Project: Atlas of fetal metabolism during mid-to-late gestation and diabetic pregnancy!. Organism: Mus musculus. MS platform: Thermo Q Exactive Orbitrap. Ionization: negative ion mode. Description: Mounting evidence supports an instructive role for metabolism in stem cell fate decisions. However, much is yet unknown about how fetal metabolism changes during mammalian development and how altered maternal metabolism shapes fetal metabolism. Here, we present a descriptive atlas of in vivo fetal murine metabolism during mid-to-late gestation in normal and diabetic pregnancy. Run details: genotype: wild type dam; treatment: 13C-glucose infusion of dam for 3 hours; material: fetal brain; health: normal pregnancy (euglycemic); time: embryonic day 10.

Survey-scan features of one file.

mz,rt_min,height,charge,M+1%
240.8893,18.14,2.2e4,-,-
178.9022,18.14,2.0e4,-,-
394.8478,18.14,1.4e4,-,-
308.8813,18.14,1.2e4,-,-
292.8743,18.14,1.1e4,-,-
393.9559,18.14,1.0e4,-,-
476.8159,18.14,9.6e3,-,-
392.8337,18.20,1.5e4,-,-
330.8591,18.20,1.1e4,-,-
196.9312,18.20,9.7e3,-,-
185.0264,18.26,2.7e4,-,-
171.9591,18.26,2.2e4,-,-
272.9215,18.26,1.6e4,-,-
442.8284,18.26,1.3e4,-,-
316.8918,18.26,1.3e4,-,-
146.9647,18.26,1.2e4,-,-
294.9029,18.32,4.6e4,-,-
266.9288,18.32,3.0e4,-,-
400.8665,18.32,1.0e4,-,-
188.9383,18.37,2.1e5,1,3
228.9312,18.37,1.4e5,-,-
162.9590,18.37,5.0e4,-,-
328.8777,18.37,3.0e4,-,-
320.8899,18.37,1.4e4,-,-
342.8720,18.37,1.3e4,-,-
536.7818,18.37,9.7e3,-,-
200.9564,18.44,6.5e4,-,-
300.9161,18.44,1.6e4,-,-
264.9079,18.44,1.4e4,-,-
94.9820,18.44,1.1e4,-,-
182.9305,18.50,6.4e4,-,-
224.9148,18.50,2.6e4,-,-
312.9013,18.50,2.5e4,-,-
184.9887,18.50,2.4e4,-,-
288.8862,18.50,1.6e4,-,-
312.9133,18.50,1.1e4,-,-
234.9441,18.56,3.4e4,-,-
158.9428,18.56,3.2e4,-,-
260.9232,18.56,1.5e4,-,-
182.8986,18.62,7.6e4,-,-
182.9386,18.62,3.8e4,-,-
134.9842,18.67,6.5e4,-,-
224.9470,18.67,1.2e4,-,-
246.9292,18.74,7.3e4,-,-
136.9608,18.74,1.6e4,-,-
181.9576,18.74,1.5e4,-,-
94.9823,18.74,9.7e3,-,-
306.8967,18.80,2.2e4,-,-
352.8935,18.80,1.5e4,-,-
258.9474,18.80,1.3e4,-,-
377.9820,18.86,1.2e4,-,-
376.8597,18.98,2.7e4,-,-
184.9311,18.98,1.9e4,-,-
123.9451,18.98,1.6e4,-,-
248.9270,19.04,1.2e4,-,-
247.9301,19.04,9.6e3,-,-
182.8958,19.10,5.9e4,-,-
294.9109,19.10,4.0e4,-,-
78.9576,19.10,1.9e4,-,-
165.9421,19.10,1.8e4,-,-
118.0077,19.10,1.3e4,-,-
287.8794,19.10,9.5e3,-,-
118.9502,19.16,2.4e4,-,-
182.9960,19.16,2.4e4,-,-
152.9257,19.16,1.3e4,-,-
183.0281,19.22,8.5e4,-,-
95.0037,19.22,1.7e4,-,-
182.9467,19.27,1.9e4,-,-
206.9364,19.27,1.8e4,-,-
94.9816,19.27,1.3e4,-,-
184.9321,19.34,2.5e4,-,-
184.8958,19.34,1.2e4,-,-
182.9299,19.39,3.7e4,-,-
300.9040,19.39,1.5e4,-,-
120.9709,19.52,1.8e5,-,-
182.9563,19.52,5.8e4,-,-
460.8422,19.52,9.4e3,-,-
176.9409,19.57,3.1e4,-,-
234.9319,19.57,2.1e4,-,-
182.9798,19.57,1.7e4,-,-
182.9383,19.63,4.7e4,-,-
346.8761,19.63,1.1e4,-,-
154.9460,19.69,2.3e4,-,-
355.8773,19.69,1.0e4,-,-
227.9151,19.69,9.7e3,-,-
182.9303,19.75,4.1e4,-,-
276.9008,19.75,2.2e4,-,-
194.9634,19.75,1.8e4,-,-
189.9576,19.75,1.5e4,-,-
208.9528,19.75,1.1e4,-,-
174.9660,19.75,9.4e3,-,-
183.0304,19.81,6.8e4,-,-
185.0286,19.81,2.3e4,-,-
192.9185,19.92,1.8e4,-,-
182.9831,19.92,1.3e4,-,-
256.9154,19.92,1.3e4,-,-
258.8910,19.92,1.0e4,-,-
182.8955,19.99,5.3e4,-,-
76.9900,19.99,1.6e4,-,-
198.9485,20.04,2.0e4,-,-
94.9691,20.04,1.4e4,-,-
156.9475,20.10,1.0e4,-,-
183.0276,20.16,7.5e4,-,-
296.8818,20.16,1.6e4,-,-
194.9513,20.28,1.2e5,-,-
254.9304,20.28,2.2e4,-,-
141.9651,20.28,2.0e4,-,-
254.9185,20.33,1.6e5,-,-
255.9180,20.40,1.7e4,-,-
174.9732,20.45,1.1e4,-,-
182.8982,20.51,8.1e4,-,-
74.0233,20.69,2.6e4,-,-
182.9912,20.75,7.0e4,-,-
96.9587,20.80,1.4e4,-,-
227.9150,20.92,1.1e4,-,-
292.9158,20.98,2.2e4,-,-
276.9255,20.98,1.9e4,-,-
172.9692,21.04,2.7e5,-,-
251.9466,21.10,2.8e4,-,-
184.9513,21.10,1.7e4,-,-
173.9689,21.16,1.5e4,-,-
192.9748,21.22,2.4e4,-,-
182.9303,21.33,3.4e4,-,-
394.8587,21.33,1.4e4,-,-
412.8680,21.33,1.0e4,-,-
154.9585,21.39,6.2e4,-,-
182.9392,21.39,2.4e4,-,-
288.0698,21.39,1.6e4,-,-
94.9813,21.45,1.4e4,-,-
182.9969,21.51,2.2e4,-,-
154.9460,21.51,2.1e4,-,-
133.0170,21.51,1.5e4,-,-
95.0044,21.51,1.3e4,-,-
232.9363,21.51,1.3e4,-,-
123.9451,21.57,2.6e4,-,-
182.8955,21.63,4.4e4,-,-
154.9709,21.68,4.3e4,-,-
182.9874,21.74,6.2e4,-,-
94.9690,21.74,2.0e4,-,-
447.9952,21.74,1.1e4,-,-
152.9699,21.80,1.2e4,-,-
252.9431,21.85,2.9e4,-,-
328.8872,21.85,1.8e4,-,-
350.8938,21.85,1.4e4,-,-
272.9291,21.85,1.1e4,-,-
164.9382,21.85,1.0e4,-,-
370.8920,21.91,1.3e4,-,-
212.9619,21.91,9.6e3,-,-
312.9094,21.97,2.1e4,-,-
372.8755,22.02,2.1e4,-,-
245.9769,22.02,1.3e4,-,-
168.9476,22.02,1.2e4,-,-
152.9822,22.09,3.7e4,-,-
243.9799,22.09,3.5e4,-,-
182.9888,22.14,7.1e4,-,-
183.0269,22.14,6.0e4,-,-
182.9383,22.14,5.1e4,-,-
272.9160,22.14,1.9e4,-,-
184.9513,22.14,1.7e4,-,-
348.8606,22.14,1.6e4,-,-
354.9031,22.14,1.0e4,-,-
214.9329,22.20,2.5e4,-,-
232.9488,22.20,2.4e4,-,-
228.9268,22.20,1.8e4,-,-
315.8847,22.20,1.6e4,-,-
97.0393,22.20,1.3e4,-,-
94.9817,22.20,1.2e4,-,-
91.0298,22.20,1.1e4,-,-
212.9495,22.26,2.8e4,-,-
168.9599,22.31,5.4e4,-,-
123.9451,22.31,2.8e4,-,-
112.9346,22.31,1.9e4,-,-
75.9932,22.31,1.3e4,-,-
174.9659,22.31,9.4e3,-,-
268.9198,22.37,1.4e4,-,-
290.9272,22.43,1.2e4,-,-
117.0394,22.43,1.1e4,-,-
95.0237,22.43,9.5e3,-,-
182.8993,22.49,5.8e4,-,-
74.9924,22.61,8.9e4,-,-
148.9605,22.61,5.6e4,-,-
132.9830,22.61,3.3e4,-,-
256.8901,22.61,2.9e4,-,-
238.9479,22.61,2.0e4,-,-
290.0163,22.61,1.5e4,-,-
174.9401,22.61,1.4e4,-,-
284.0481,22.61,1.3e4,-,-
83.9927,22.61,1.2e4,-,-
156.9418,22.66,2.3e5,-,-
140.9642,22.66,1.5e5,-,-
222.9142,22.66,1.2e5,-,-
180.9570,22.66,1.1e5,-,-
134.9597,22.66,7.0e4,-,-
114.9502,22.66,5.2e4,-,-
268.0707,22.66,3.4e4,-,-
176.9348,22.66,3.4e4,-,-
188.9534,22.66,3.0e4,-,-
158.9748,22.66,3.0e4,-,-
190.9177,22.66,2.5e4,-,-
172.9756,22.66,2.2e4,-,-
83.0237,22.66,2.0e4,-,-
150.9368,22.66,1.6e4,-,-
322.8613,22.66,1.2e4,-,-
106.0397,22.72,3.9e4,-,-
262.9072,22.72,3.2e4,-,-
109.0393,22.72,3.1e4,-,-
142.9618,22.72,2.1e4,-,-
125.0343,22.72,2.0e4,-,-
305.9938,22.72,1.9e4,-,-
136.0502,22.72,1.8e4,-,-
240.0217,22.72,1.4e4,-,-
87.0186,22.72,1.2e4,-,-
100.0026,22.72,1.1e4,-,-
148.0504,22.72,1.1e4,-,-
227.9150,22.72,9.4e3,-,-
179.0549,22.77,3.4e4,-,-
377.9819,22.77,1.3e4,-,-
311.2949,22.77,9.6e3,-,-
284.2670,22.83,9.6e4,1,13
354.8779,22.83,5.3e4,-,-
312.0105,22.83,4.4e4,-,-
336.8673,22.83,2.7e4,-,-
436.8258,22.83,1.4e4,-,-
372.9139,22.83,1.2e4,-,-
192.9103,22.83,9.5e3,-,-
116.9271,22.89,2.2e5,-,-
194.9048,22.89,2.1e5,-,-
328.9243,22.89,2.0e5,1,16
325.1835,22.89,1.6e5,1,20
314.8854,22.89,9.2e4,-,-
297.1523,22.89,8.3e4,1,16
392.8626,22.89,5.5e4,1,22
339.1989,22.89,4.5e4,1,24
414.8441,22.89,4.4e4,-,-
134.9717,22.89,4.2e4,-,-
182.9300,22.89,4.0e4,-,-
332.8955,22.89,3.9e4,-,-
195.9048,22.89,3.6e4,-,-
143.9142,22.89,2.1e4,-,-
235.1329,22.89,2.0e4,-,-
299.2588,22.89,1.2e4,-,-
525.9720,22.89,1.2e4,-,-
498.8285,22.89,1.1e4,-,-
520.8081,22.89,1.1e4,-,-
94.9822,22.89,1.1e4,-,-
172.9915,22.89,1.0e4,-,-
316.8816,22.89,9.8e3,-,-
311.1680,22.94,2.3e5,1,18
406.9013,22.94,1.7e5,1,21
154.9460,22.94,1.3e5,-,-
235.1206,22.94,1.1e5,1,14
292.1913,22.94,6.6e4,1,21
221.1538,22.94,4.1e4,-,-
265.1475,22.94,3.9e4,-,-
490.8728,22.94,3.4e4,-,-
276.1962,22.94,3.3e4,-,-
492.8702,22.94,2.9e4,-,-
117.9273,22.94,2.4e4,-,-
148.9511,22.94,2.2e4,-,-
253.1438,22.94,1.9e4,-,-
499.1482,22.94,1.9e4,-,-
488.8758,22.94,1.7e4,-,-
388.8910,22.94,1.6e4,-,-
156.9538,22.94,1.6e4,-,-
207.1381,22.94,1.4e4,-,-
361.2592,22.94,1.3e4,-,-
110.9987,22.94,1.2e4,-,-
330.8591,22.94,1.1e4,-,-
494.8668,22.94,1.1e4,-,-
430.8708,22.94,1.0e4,-,-
234.1492,22.94,9.9e3,-,-
232.9239,23.00,1.2e5,-,-
173.9563,23.00,1.1e5,1,15
235.1808,23.00,9.8e4,1,16
174.9536,23.00,7.6e4,-,-
189.1305,23.00,4.6e4,-,-
208.9337,23.00,4.1e4,-,-
272.8827,23.00,3.3e4,-,-
310.9015,23.00,2.7e4,-,-
272.0182,23.00,2.7e4,-,-
485.1328,23.00,2.3e4,-,-
277.1838,23.00,2.3e4,-,-
207.0110,23.00,2.2e4,-,-
184.9512,23.00,2.1e4,-,-
484.8784,23.00,2.1e4,-,-
96.9834,23.00,2.0e4,-,-
233.9235,23.00,1.9e4,-,-
160.0754,23.00,1.9e4,-,-
226.1803,23.00,1.7e4,-,-
127.9468,23.00,1.5e4,-,-
236.1649,23.00,1.4e4,-,-
199.0063,23.00,1.3e4,-,-
155.9456,23.00,1.3e4,-,-
174.9459,23.00,1.2e4,-,-
308.0568,23.00,1.2e4,-,-
292.8906,23.00,1.2e4,-,-
234.9207,23.00,1.0e4,-,-
329.2876,23.00,9.7e3,-,-
205.1587,23.06,3.7e4,-,-
105.9346,23.06,3.4e4,-,-
278.1868,23.06,2.2e4,-,-
247.1810,23.06,1.9e4,-,-
133.0645,23.06,1.8e4,-,-
210.9307,23.06,1.7e4,-,-
313.9304,23.06,1.4e4,-,-
167.0525,23.06,1.4e4,-,-
248.1650,23.06,1.2e4,-,-
195.1017,23.06,1.2e4,-,-
107.9328,23.06,1.1e4,-,-
411.0888,23.11,7.2e4,1,21
235.9528,23.11,5.4e4,-,-
248.9726,23.11,4.9e4,-,-
343.0627,23.11,3.8e4,-,-
123.9007,23.11,3.5e4,-,-
194.9390,23.11,3.0e4,-,-
158.9104,23.11,2.5e4,-,-
160.9103,23.11,2.3e4,-,-
167.1177,23.11,2.1e4,-,-
176.8423,23.11,1.6e4,-,-
125.8986,23.11,1.4e4,-,-
167.0812,23.11,1.1e4,-,-
182.8967,23.17,8.7e4,-,-
191.0185,23.17,3.8e4,1,20
163.1115,23.17,2.0e4,-,-
94.9758,23.17,1.1e4,-,-
182.9563,23.23,8.4e4,-,-
184.9861,23.23,2.6e4,-,-
166.0756,23.23,1.6e4,-,-
420.8536,23.23,1.2e4,-,-
380.8613,23.23,1.1e4,-,-
120.0441,23.28,3.0e4,-,-
182.9988,23.34,1.9e4,-,-
510.8742,23.34,9.9e3,-,-
182.9355,23.41,9.0e4,-,-
182.9875,23.41,8.5e4,-,-
184.9317,23.41,2.9e4,-,-
94.9694,23.41,2.2e4,-,-
337.8975,23.41,2.0e4,-,-
79.9555,23.41,1.7e4,-,-
358.8797,23.46,3.0e4,-,-
166.0458,23.46,1.3e4,-,-
414.8749,23.46,1.2e4,-,-
116.9330,23.52,2.6e4,-,-
335.9014,23.52,1.9e4,-,-
182.9907,23.58,9.3e4,-,-
184.9874,23.58,3.3e4,-,-
224.9297,23.58,1.4e4,-,-
184.9370,23.65,5.8e4,-,-
114.9349,23.65,5.6e4,-,-
136.9471,23.65,2.2e4,-,-
186.5170,23.65,1.2e4,-,-
186.9324,23.71,2.2e4,-,-
182.9462,23.71,2.1e4,-,-
182.9813,23.71,2.0e4,-,-
79.9555,23.71,2.0e4,-,-
518.8481,23.71,1.0e4,-,-
336.8977,23.76,7.9e4,-,-
94.9545,23.76,2.4e4,-,-
94.9821,23.83,1.5e4,-,-
376.8900,23.83,1.3e4,-,-
338.8945,23.83,1.1e4,-,-
136.9410,23.83,1.1e4,-,-
396.8644,23.83,1.0e4,-,-
436.8565,23.83,9.7e3,-,-
182.9372,23.89,1.0e5,-,-
139.9368,23.89,3.6e4,-,-
398.0202,23.89,1.7e4,-,-
200.9108,23.89,9.7e3,-,-
137.9392,23.95,2.5e5,-,-
182.8993,23.95,7.9e4,-,-
182.9397,23.95,2.9e4,-,-
374.0429,23.95,1.1e4,-,-
109.9405,23.95,1.1e4,-,-
540.8304,23.95,1.1e4,-,-
95.0033,24.01,2.5e4,-,-
396.0247,24.06,3.9e4,-,-
183.0275,24.13,1.1e5,-,-
185.0258,24.13,3.6e4,-,-
169.0860,24.13,2.0e4,-,-
182.9437,24.13,1.9e4,-,-
128.0704,24.13,1.1e4,-,-
106.0396,24.19,8.4e4,-,-
83.0236,24.19,1.9e4,-,-
126.9036,24.19,1.0e4,-,-
124.0060,24.19,9.7e3,-,-
184.9941,24.19,9.6e3,-,-
184.9515,24.25,2.5e4,-,-
440.8711,24.25,2.1e4,-,-
380.9048,24.31,3.6e4,-,-
184.9310,24.31,3.0e4,-,-
279.2324,24.37,1.0e4,-,-
211.1080,24.37,9.8e3,-,-
312.1447,24.43,9.9e3,-,-
184.0969,24.43,9.9e3,-,-
156.0112,24.43,9.7e3,-,-
141.9364,24.49,1.2e4,-,-
381.9042,24.49,9.7e3,-,-
167.0522,24.55,1.3e4,-,-
241.0714,24.55,1.1e4,-,-
100.0211,24.55,9.7e3,-,-
